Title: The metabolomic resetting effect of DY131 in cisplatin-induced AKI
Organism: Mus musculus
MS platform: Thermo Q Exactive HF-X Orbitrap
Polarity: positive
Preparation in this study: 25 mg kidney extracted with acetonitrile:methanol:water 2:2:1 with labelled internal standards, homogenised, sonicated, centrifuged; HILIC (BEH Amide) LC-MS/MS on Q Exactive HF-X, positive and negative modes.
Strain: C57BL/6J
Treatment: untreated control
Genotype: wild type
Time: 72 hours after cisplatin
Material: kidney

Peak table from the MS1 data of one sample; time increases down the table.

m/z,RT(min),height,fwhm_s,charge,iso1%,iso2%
414.3,3.79,3.2e5,4,-,-,-
504.3,3.79,2.6e5,4,-,-,-
254.1,3.79,1.3e5,4,-,-,-
211.1,3.81,5.6e4,8,-,-,-
313.3,3.82,3.0e5,5,-,-,-
412.3,3.82,1.7e5,5,-,-,-
272.1,3.82,1.2e5,7,-,-,-
436.3,3.82,1.2e5,5,-,-,-
74.1,3.82,3.5e4,6,-,-,-
213.2,3.82,3.0e4,6,-,-,-
149.1,3.82,2.6e4,8,-,-,-
452.3,3.84,1.6e5,4,-,-,-
223.1,3.84,1.4e5,8,-,-,-
300.2,3.84,1.0e5,4,-,-,-
172.1,3.84,2.4e4,5,-,-,-
267.1,3.85,5.4e4,6,-,-,-
80.0,3.85,5.0e4,11,-,-,-
120.1,3.87,2.3e5,6,-,-,-
310.2,3.87,1.8e5,6,-,-,-
388.3,3.87,1.6e5,4,-,-,-
386.3,3.87,8.8e4,4,-,-,-
163.1,3.87,7.5e4,9,-,-,-
184.1,3.87,6.5e4,10,-,-,-
227.2,3.87,3.7e4,8,-,-,-
266.2,3.87,3.7e4,6,-,-,-
180.1,3.87,2.9e4,6,-,-,-
107.0,3.87,1.8e4,5,-,-,-
248.2,3.88,2.4e5,4,-,-,-
83.1,3.88,2.1e5,25,-,-,-
384.3,3.88,1.1e5,4,-,-,-
167.1,3.88,7.5e4,10,-,-,-
134.1,3.88,4.9e4,9,-,-,-
139.1,3.88,4.0e4,6,-,-,-
155.1,3.90,3.3e5,16,-,-,-
175.1,3.90,2.3e5,5,-,-,-
214.1,3.90,2.1e5,29,-,-,-
177.1,3.90,1.3e5,27,-,-,-
217.1,3.90,5.1e4,5,-,-,-
152.1,3.90,4.4e4,8,-,-,-
207.1,3.90,2.5e4,7,-,-,-
265.1,3.91,8.2e4,6,-,-,-
256.1,3.91,7.5e4,10,-,-,-
188.1,3.93,7.8e4,6,-,-,-
116.1,3.95,3.5e5,5,-,-,-
556.1,3.95,2.7e5,5,-,-,-
170.1,3.95,1.6e5,6,-,-,-
379.1,3.95,1.0e5,7,-,-,-
119.0,3.96,3.5e5,5,-,-,-
575.1,3.96,1.6e5,8,-,-,-
94.0,3.96,1.4e5,5,-,-,-
308.0,3.96,1.4e5,11,-,-,-
734.6,3.96,1.3e5,7,-,-,-
237.2,3.96,6.0e4,16,-,-,-
209.1,3.96,5.5e4,27,-,-,-
782.6,3.97,3.2e5,6,-,-,-
512.3,3.97,3.2e5,5,-,-,-
136.6,3.97,2.9e5,5,-,-,-
758.6,3.97,2.7e5,7,-,-,-
332.2,3.97,1.1e5,7,-,-,-
408.1,3.97,1.1e5,6,-,-,-
225.1,3.97,7.2e4,32,-,-,-
422.1,3.99,1.2e5,5,-,-,-
309.0,4.00,7.8e4,6,-,-,-
332.1,4.02,3.0e5,11,-,-,-
101.1,4.02,2.0e5,19,-,-,-
125.1,4.02,1.4e5,62,-,-,-
195.1,4.02,7.6e4,6,-,-,-
267.1,4.02,5.4e4,3,-,-,-
160.1,4.04,1.9e5,5,-,-,-
344.2,4.04,1.8e5,4,-,-,-
162.1,4.04,4.9e4,17,-,-,-
102.1,4.05,2.3e5,63,-,-,-
194.2,4.05,7.1e4,56,-,-,-
225.2,4.05,5.0e4,11,-,-,-
122.5,4.05,4.0e4,12,-,-,-
140.1,4.07,7.7e4,16,-,-,-
85.1,4.07,3.8e4,6,-,-,-
183.1,4.07,3.4e4,29,-,-,-
87.1,4.08,2.6e5,53,-,-,-
276.1,4.08,5.5e4,8,-,-,-
314.1,4.08,4.7e4,6,-,-,-
115.1,4.08,4.0e4,17,-,-,-
322.2,4.08,2.5e4,12,-,-,-
426.3,4.10,7.7e4,5,-,-,-
218.1,4.10,2.8e4,6,-,-,-
419.3,4.10,2.4e4,19,-,-,-
355.3,4.11,1.0e5,6,1,28,-
198.1,4.13,7.6e4,5,-,-,-
210.1,4.13,1.7e4,11,-,-,-
200.1,4.14,2.4e5,7,-,-,-
252.2,4.14,5.7e4,10,-,-,-
186.1,4.14,3.7e4,14,-,-,-
309.2,4.14,3.1e4,7,-,-,-
133.1,4.16,5.1e4,20,-,-,-
81.0,4.16,4.5e4,11,-,-,-
142.1,4.18,2.4e5,31,-,-,-
101.1,4.18,1.8e5,28,-,-,-
191.0,4.18,1.1e5,5,-,-,-
536.2,4.18,3.0e4,8,-,-,-
251.1,4.18,2.6e4,23,-,-,-
199.1,4.19,1.7e5,5,-,-,-
287.1,4.19,8.1e4,6,-,-,-
135.6,4.19,5.6e4,19,-,-,-
925.5,4.19,5.2e4,4,-,-,-
328.2,4.19,3.8e4,20,-,-,-
190.0,4.21,3.0e5,5,-,-,-
131.1,4.21,2.2e5,5,-,-,-
220.1,4.21,1.8e5,4,-,-,-
160.1,4.21,1.2e5,8,-,-,-
203.1,4.21,7.9e4,4,-,-,-
215.1,4.21,6.3e4,5,-,-,-
135.1,4.21,4.0e4,11,-,-,-
333.1,4.21,3.4e4,4,-,-,-
235.1,4.21,3.4e4,27,-,-,-
257.1,4.22,9.8e4,6,-,-,-
273.0,4.22,8.5e4,6,-,-,-
221.1,4.22,7.4e4,16,-,-,-
189.1,4.22,2.0e4,16,-,-,-
271.1,4.24,1.7e5,13,-,-,-
255.1,4.24,4.1e4,16,-,-,-
253.1,4.24,3.0e4,10,-,-,-
272.1,4.25,9.2e4,28,-,-,-
143.1,4.27,9.5e4,17,-,-,-
139.0,4.27,9.1e4,22,-,-,-
201.0,4.27,4.1e4,16,-,-,-
242.1,4.27,3.5e4,25,-,-,-
233.1,4.27,1.8e4,7,-,-,-
298.1,4.28,3.7e5,63,1,14,-
159.0,4.28,3.6e5,17,-,-,-
88.0,4.28,1.9e5,9,-,-,-
193.1,4.28,8.0e4,27,-,-,-
265.1,4.28,7.1e4,20,-,-,-
180.1,4.28,6.3e4,23,-,-,-
283.1,4.28,3.6e4,14,-,-,-
359.1,4.28,2.5e4,8,-,-,-
205.1,4.28,1.9e4,8,-,-,-
175.0,4.30,1.8e5,18,-,-,-
330.2,4.30,9.7e4,4,-,-,-
107.0,4.30,3.5e4,25,-,-,-
164.1,4.30,3.4e4,40,-,-,-
323.1,4.30,2.9e4,12,-,-,-
230.1,4.32,5.8e4,8,-,-,-
150.1,4.33,3.0e5,5,-,-,-
570.3,4.33,1.9e5,5,1,33,-
184.1,4.33,1.6e5,17,-,-,-
256.1,4.33,1.1e5,13,-,-,-
259.1,4.33,6.6e4,7,-,-,-
207.1,4.33,3.8e4,9,-,-,-
209.2,4.33,3.4e4,9,-,-,-
339.1,4.33,3.0e4,7,-,-,-
355.1,4.35,2.9e5,5,-,-,-
234.0,4.35,8.6e4,8,-,-,-
279.2,4.35,7.1e4,11,-,-,-
282.0,4.35,6.8e4,6,-,-,-
479.3,4.35,3.8e4,6,-,-,-
309.2,4.35,3.3e4,12,-,-,-
226.2,4.36,1.4e5,20,-,-,-
263.1,4.36,8.4e4,5,-,-,-
161.0,4.36,6.6e4,33,-,-,-
256.3,4.36,6.1e4,48,-,-,-
211.1,4.36,4.2e4,22,-,-,-
197.1,4.36,3.7e4,18,-,-,-
228.2,4.36,2.8e4,23,-,-,-
385.3,4.38,3.2e5,6,1,33,-
174.1,4.38,2.2e5,5,-,-,-
374.3,4.38,1.5e5,5,-,-,-
303.1,4.38,1.3e5,8,1,21,-
106.1,4.38,2.5e4,35,-,-,-
322.2,4.38,1.7e4,17,-,-,-
621.3,4.39,2.5e5,5,1,40,-
188.1,4.39,1.1e5,5,-,-,-
645.3,4.39,9.3e4,5,-,-,-
154.1,4.39,8.6e4,7,-,-,-
343.1,4.39,6.4e4,5,-,-,-
313.2,4.39,5.8e4,15,-,-,-
210.1,4.39,5.0e4,29,-,-,-
338.2,4.39,3.5e4,9,-,-,-
335.2,4.39,3.5e4,9,-,-,-
323.2,4.39,2.0e4,5,-,-,-
126.1,4.41,2.9e5,6,-,-,-
156.1,4.41,2.2e5,24,-,-,-
258.1,4.41,1.8e5,4,-,-,-
603.3,4.41,1.1e5,5,-,-,-
638.3,4.41,8.1e4,5,-,-,-
643.3,4.41,6.5e4,5,-,-,-
522.3,4.41,4.5e4,5,-,-,-
198.1,4.41,4.1e4,26,-,-,-
91.1,4.41,2.9e4,23,-,-,-
275.1,4.41,2.1e4,10,-,-,-
337.1,4.41,1.9e4,10,-,-,-
196.0,4.42,3.4e5,40,-,-,-
169.1,4.42,2.4e5,63,-,-,-
202.1,4.42,2.4e5,20,-,-,-
151.1,4.42,1.2e5,7,-,-,-
108.1,4.42,1.1e5,46,-,-,-
281.1,4.42,8.4e4,30,-,-,-
288.2,4.42,7.6e4,6,-,-,-
117.1,4.42,7.0e4,13,-,-,-
95.1,4.42,5.8e4,47,-,-,-
162.2,4.42,5.4e4,7,-,-,-
159.1,4.42,4.7e4,6,-,-,-
215.1,4.42,4.6e4,11,-,-,-
109.1,4.42,4.4e4,17,-,-,-
257.1,4.42,3.0e4,7,-,-,-
88.1,4.44,2.8e5,4,-,-,-
83.1,4.44,2.1e5,40,-,-,-
163.1,4.44,1.7e5,15,-,-,-
496.3,4.44,1.5e5,5,-,-,-
97.1,4.44,1.3e5,66,-,-,-
110.1,4.44,1.0e5,14,-,-,-
255.2,4.44,8.3e4,8,-,-,-
98.1,4.44,7.8e4,54,-,-,-
250.2,4.44,6.6e4,12,-,-,-
278.1,4.44,5.8e4,7,-,-,-
217.1,4.44,5.7e4,6,-,-,-
786.6,4.44,5.5e4,4,-,-,-
270.1,4.44,3.7e4,7,-,-,-
461.1,4.44,2.5e4,8,-,-,-
548.3,4.46,7.8e4,5,-,-,-
524.3,4.46,5.8e4,6,-,-,-
176.1,4.46,5.8e4,4,-,-,-
204.1,4.46,4.8e4,15,-,-,-
82.1,4.46,4.2e4,20,-,-,-
508.3,4.46,4.2e4,4,-,-,-
330.2,4.46,2.3e4,7,-,-,-
836.6,4.46,1.7e4,8,-,-,-
337.3,4.47,9.3e4,6,-,-,-
402.3,4.47,2.3e4,5,-,-,-
431.1,4.47,1.8e4,6,-,-,-
266.1,4.49,3.0e5,5,-,-,-
162.0,4.49,1.1e5,6,-,-,-
252.2,4.49,8.7e4,3,-,-,-
240.0,4.49,8.0e4,5,-,-,-
80.0,4.49,6.0e4,18,-,-,-
262.0,4.49,4.8e4,4,-,-,-
274.2,4.49,2.4e4,9,-,-,-
190.1,4.50,1.1e5,5,-,-,-
238.1,4.50,4.1e4,21,-,-,-
212.2,4.50,3.9e4,30,-,-,-
314.1,4.50,2.9e4,28,-,-,-
203.1,4.50,2.6e4,14,-,-,-
94.1,4.52,3.7e5,5,-,-,-
280.1,4.52,8.3e4,7,-,-,-
326.1,4.52,5.6e4,4,-,-,-
302.1,4.52,3.1e4,6,-,-,-
234.2,4.52,2.8e4,9,-,-,-
498.3,4.53,1.7e5,6,1,25,-
245.1,4.53,4.0e4,9,-,-,-
331.1,4.53,2.2e4,12,-,-,-
151.1,4.55,1.8e5,5,-,-,-
237.1,4.55,8.5e4,8,-,-,-
623.3,4.55,8.3e4,4,-,-,-
236.1,4.55,4.3e4,9,-,-,-
419.3,4.55,2.4e4,20,-,-,-
323.2,4.55,1.5e4,7,-,-,-
249.1,4.57,5.5e4,4,-,-,-
201.0,4.57,4.4e4,12,-,-,-
484.3,4.57,3.6e4,4,-,-,-
300.2,4.57,3.4e4,6,-,-,-
239.1,4.57,3.2e4,24,-,-,-
239.0,4.57,2.1e4,28,-,-,-
302.2,4.58,2.4e5,8,-,-,-
185.0,4.58,5.8e4,17,-,-,-
209.1,4.58,2.6e4,9,-,-,-
310.2,4.60,3.0e5,4,1,24,-
175.0,4.60,9.2e4,10,-,-,-
215.0,4.60,8.6e4,5,-,-,-
339.0,4.60,3.5e4,15,-,-,-
244.1,4.61,3.4e5,4,-,-,-
313.3,4.61,9.8e4,4,-,-,-
573.3,4.61,7.9e4,3,-,-,-
200.1,4.61,3.1e4,8,-,-,-
197.1,4.63,2.3e4,7,-,-,-
81.0,4.63,2.1e4,14,-,-,-
231.1,4.64,2.8e5,7,-,-,-
191.1,4.64,1.8e5,4,-,-,-
101.1,4.64,1.6e5,15,-,-,-
288.0,4.64,9.9e4,8,-,-,-
293.1,4.64,3.9e4,6,-,-,-
625.4,4.64,3.0e4,7,-,-,-
243.1,4.64,1.8e4,9,-,-,-
129.1,4.66,3.2e5,22,-,-,-
156.1,4.66,2.1e5,21,-,-,-
224.1,4.66,2.1e5,9,-,-,-
310.2,4.66,9.8e4,4,-,-,-
314.2,4.66,3.3e4,4,-,-,-
256.1,4.68,2.3e5,5,1,23,-
96.0,4.68,1.5e5,32,-,-,-
318.2,4.68,7.8e4,4,-,-,-
316.1,4.68,6.1e4,8,-,-,-
203.1,4.68,4.0e4,5,-,-,-
645.3,4.68,3.1e4,8,-,-,-
77.0,4.68,3.0e4,6,-,-,-
320.1,4.69,5.1e4,8,-,-,-
168.1,4.69,5.0e4,12,-,-,-
623.3,4.69,3.1e4,4,-,-,-
264.1,4.71,6.8e4,9,-,-,-
173.1,4.71,5.1e4,5,-,-,-
283.1,4.71,3.4e4,5,-,-,-
105.0,4.71,3.3e4,18,-,-,-
621.3,4.71,2.9e4,5,-,-,-
172.1,4.72,1.6e5,8,-,-,-
186.1,4.72,1.2e5,18,-,-,-
226.2,4.72,1.2e5,8,-,-,-
82.1,4.72,4.5e4,7,-,-,-
536.2,4.72,2.3e4,14,-,-,-
251.1,4.74,1.5e5,6,-,-,-
131.1,4.74,1.0e5,6,-,-,-
107.0,4.74,1.0e5,7,-,-,-
149.1,4.74,7.4e4,6,-,-,-
91.1,4.74,7.1e4,7,-,-,-
183.1,4.74,6.2e4,8,-,-,-
225.1,4.74,5.1e4,7,-,-,-
399.1,4.74,3.7e4,4,-,-,-
358.1,4.74,2.6e4,5,-,-,-
200.1,4.75,8.3e4,6,-,-,-
275.0,4.75,8.3e4,7,-,-,-
388.0,4.75,8.0e4,4,-,-,-
295.1,4.75,7.3e4,5,-,-,-
253.2,4.75,6.8e4,7,-,-,-
192.1,4.75,5.0e4,6,-,-,-
254.1,4.75,3.1e4,11,-,-,-
199.1,4.77,2.8e5,7,-,-,-
84.1,4.77,2.8e5,49,-,-,-
589.2,4.77,2.3e5,4,-,-,-
144.1,4.77,2.2e5,6,-,-,-
213.1,4.77,2.1e5,9,-,-,-
316.2,4.77,1.1e5,5,-,-,-
85.1,4.79,2.4e5,8,-,-,-
202.1,4.79,1.3e5,5,-,-,-
227.1,4.79,1.2e5,5,-,-,-
252.2,4.79,1.2e5,7,-,-,-
229.2,4.79,1.0e5,4,-,-,-
173.1,4.80,3.5e5,4,-,-,-
242.1,4.80,1.4e5,6,-,-,-
271.1,4.82,1.3e5,6,-,-,-
216.0,4.89,1.4e5,5,-,-,-
176.1,4.92,2.2e5,5,-,-,-
306.1,4.94,2.3e5,5,-,-,-
83.1,4.97,9.8e4,6,-,-,-
178.1,4.97,4.0e4,13,-,-,-
173.1,4.98,1.6e5,7,-,-,-
225.0,4.98,8.5e4,18,-,-,-
226.0,4.98,5.0e4,17,-,-,-
189.1,5.00,1.8e5,5,-,-,-
271.1,5.00,1.1e5,4,-,-,-
72.1,5.00,7.9e4,4,-,-,-
255.1,5.00,7.5e4,6,-,-,-
293.1,5.00,5.8e4,7,-,-,-
253.1,5.00,4.1e4,6,-,-,-
298.1,5.01,7.5e4,8,-,-,-
228.1,5.01,7.3e4,6,-,-,-
183.1,5.03,2.7e5,5,-,-,-
223.1,5.03,1.6e5,19,-,-,-
268.1,5.03,1.3e5,6,-,-,-
185.0,5.03,1.1e5,18,-,-,-
177.1,5.03,9.2e4,7,-,-,-
179.0,5.05,1.2e5,4,-,-,-
261.1,5.05,5.7e4,4,-,-,-
210.1,5.06,1.3e5,9,-,-,-
323.0,5.06,9.8e4,14,-,-,-
298.1,5.06,7.8e4,8,-,-,-
200.1,5.06,7.2e4,4,-,-,-
341.2,5.06,4.9e4,4,-,-,-
239.1,5.06,4.2e4,5,-,-,-
288.2,5.06,3.8e4,8,-,-,-
194.1,5.06,3.7e4,9,-,-,-
82.1,5.06,2.6e4,13,-,-,-
217.1,5.08,7.0e4,7,-,-,-
146.1,5.09,5.5e4,11,-,-,-
100.1,5.11,2.7e5,28,-,-,-
231.1,5.11,1.3e5,7,-,-,-
339.0,5.11,9.6e4,10,-,-,-
419.3,5.11,3.4e4,7,-,-,-
297.0,5.11,3.3e4,5,-,-,-
157.1,5.11,3.1e4,6,-,-,-
182.0,5.12,2.8e5,22,-,-,-
160.0,5.12,1.5e5,4,-,-,-
212.1,5.12,1.0e5,7,-,-,-
176.0,5.12,9.9e4,4,-,-,-
94.1,5.12,8.9e4,7,-,-,-
256.3,5.12,5.7e4,8,-,-,-
180.0,5.12,5.6e4,15,-,-,-
221.1,5.12,4.7e4,8,-,-,-
225.2,5.12,3.3e4,10,-,-,-
285.1,5.14,9.1e4,4,-,-,-
215.1,5.14,7.2e4,8,-,-,-
289.1,5.14,7.1e4,5,-,-,-
227.1,5.14,6.1e4,16,-,-,-
248.0,5.14,4.9e4,4,-,-,-
115.1,5.14,4.9e4,10,-,-,-
288.3,5.14,4.5e4,8,-,-,-
290.2,5.14,3.6e4,5,-,-,-
74.1,5.14,3.5e4,10,-,-,-
158.1,5.14,2.9e4,9,-,-,-
97.1,5.15,9.3e4,23,-,-,-
232.0,5.15,7.2e4,8,-,-,-
213.1,5.15,5.1e4,7,-,-,-
216.1,5.17,1.3e5,11,-,-,-
125.1,5.17,8.6e4,16,-,-,-
